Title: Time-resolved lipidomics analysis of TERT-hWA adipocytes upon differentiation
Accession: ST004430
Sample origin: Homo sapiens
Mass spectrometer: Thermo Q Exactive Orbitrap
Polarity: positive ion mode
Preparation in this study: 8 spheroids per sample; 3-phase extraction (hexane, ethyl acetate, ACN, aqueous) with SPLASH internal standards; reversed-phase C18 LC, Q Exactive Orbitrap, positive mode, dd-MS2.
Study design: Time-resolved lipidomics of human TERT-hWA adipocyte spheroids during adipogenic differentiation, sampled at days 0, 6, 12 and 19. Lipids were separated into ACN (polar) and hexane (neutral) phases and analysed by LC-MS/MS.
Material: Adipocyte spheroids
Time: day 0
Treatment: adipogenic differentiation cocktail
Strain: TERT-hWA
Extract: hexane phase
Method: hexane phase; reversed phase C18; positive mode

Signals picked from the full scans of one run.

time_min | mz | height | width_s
21.44 | 820.7790 | 6.7e4 | 160
21.44 | 455.3141 | 5.6e4 | 88
21.49 | 366.2643 | 8.0e4 | 392
21.49 | 315.1785 | 7.4e4 | 513
21.49 | 355.2819 | 5.7e4 | 53
21.49 | 265.1050 | 4.7e4 | 35
21.53 | 810.7546 | 1.3e5 | 24
21.53 | 947.7476 | 8.2e4 | 19
21.53 | 815.7115 | 7.0e4 | 32
21.53 | 457.3505 | 6.0e4 | 32
21.53 | 320.2435 | 5.3e4 | 86
21.53 | 560.4237 | 4.6e4 | 29
21.53 | 300.1138 | 4.6e4 | 27
21.53 | 295.9427 | 4.4e4 | 13
21.58 | 278.2694 | 6.4e4 | 524
21.58 | 306.1914 | 6.0e4 | 257
21.62 | 255.1212 | 6.0e4 | 99
21.62 | 269.0745 | 5.8e4 | 35
21.62 | 293.2101 | 5.4e4 | 281
21.66 | 330.1702 | 5.7e4 | 177
21.66 | 400.2977 | 5.4e4 | 32
21.66 | 276.1809 | 5.2e4 | 56
21.66 | 327.3820 | 4.9e4 | 61
21.71 | 271.1895 | 6.8e4 | 104
21.71 | 381.3411 | 4.9e4 | 145
21.80 | 439.8726 | 5.3e4 | 43
21.80 | 702.5370 | 5.3e4 | 59
21.80 | 855.8276 | 4.5e4 | 29
21.84 | 886.7683 | 6.9e4 | 80
21.84 | 298.2458 | 4.5e4 | 19
21.84 | 638.6568 | 4.4e4 | 24
21.89 | 383.1689 | 6.2e4 | 302
21.89 | 293.1364 | 5.9e4 | 102
21.89 | 322.2229 | 5.1e4 | 29
21.89 | 489.8768 | 4.7e4 | 19
21.89 | 295.9426 | 4.5e4 | 24
21.93 | 916.8332 | 9.1e4 | 27
21.93 | 921.7900 | 6.3e4 | 29
21.93 | 253.2164 | 5.5e4 | 75
21.93 | 263.0819 | 5.0e4 | 19
21.93 | 321.2405 | 4.7e4 | 16
21.93 | 375.2144 | 4.4e4 | 19
21.97 | 933.7895 | 1.8e5 | 19
21.97 | 750.7945 | 1.1e5 | 1176
21.97 | 310.9133 | 6.5e4 | 725
21.97 | 288.2255 | 4.6e4 | 32
22.02 | 394.3014 | 9.0e4 | 99
22.02 | 281.1365 | 6.6e4 | 99
22.02 | 399.1786 | 5.6e4 | 91
22.02 | 1032.7736 | 4.9e4 | 29
22.02 | 265.1049 | 4.7e4 | 45
22.02 | 604.7909 | 4.6e4 | 16
22.06 | 352.1032 | 6.7e4 | 91
22.11 | 845.7008 | 6.8e4 | 11
22.15 | 911.7478 | 6.8e4 | 13
22.15 | 955.8533 | 6.0e4 | 11
22.15 | 368.2925 | 5.8e4 | 64
22.15 | 271.2271 | 5.3e4 | 21
22.15 | 456.2305 | 4.9e4 | 74
22.20 | 454.2935 | 7.3e4 | 104
22.20 | 297.1314 | 7.2e4 | 91
22.20 | 352.9834 | 6.6e4 | 398
22.20 | 399.2502 | 5.6e4 | 102
22.20 | 588.5529 | 5.0e4 | 40
22.20 | 316.2122 | 4.6e4 | 19
22.20 | 300.1137 | 4.6e4 | 27
22.24 | 285.1694 | 5.3e4 | 98
22.24 | 285.9649 | 5.1e4 | 43
22.24 | 300.1810 | 5.0e4 | 19
22.24 | 571.4354 | 4.8e4 | 40
22.24 | 310.2004 | 4.8e4 | 16
22.28 | 480.1585 | 6.5e4 | 45
22.28 | 635.8803 | 5.5e4 | 131
22.28 | 269.0746 | 5.5e4 | 35
22.28 | 954.7572 | 5.3e4 | 45
22.28 | 613.1840 | 4.8e4 | 58
22.33 | 702.5371 | 5.3e4 | 24
22.33 | 288.2172 | 5.1e4 | 24
22.33 | 330.2641 | 4.9e4 | 19
22.33 | 272.2588 | 4.7e4 | 43
22.37 | 283.1156 | 8.1e4 | 99
22.37 | 513.3718 | 5.9e4 | 45
22.37 | 306.9436 | 5.0e4 | 29
22.42 | 935.8048 | 1.5e5 | 24
22.42 | 309.1677 | 6.2e4 | 107
22.42 | 274.1885 | 5.4e4 | 21
22.42 | 277.1781 | 5.3e4 | 85
22.42 | 283.1756 | 5.0e4 | 35
22.46 | 567.3221 | 1.1e5 | 487
22.46 | 585.4775 | 5.2e4 | 21
22.51 | 865.8060 | 1.8e5 | 27
22.51 | 560.4238 | 6.9e4 | 194
22.51 | 385.1542 | 6.8e4 | 99
22.51 | 429.3195 | 6.3e4 | 296
22.51 | 286.2017 | 6.0e4 | 37
22.51 | 464.2937 | 5.4e4 | 69
22.51 | 286.2745 | 4.6e4 | 24
22.55 | 268.2122 | 1.2e5 | 893
22.55 | 295.2270 | 1.1e5 | 623
22.55 | 810.7525 | 6.4e4 | 16
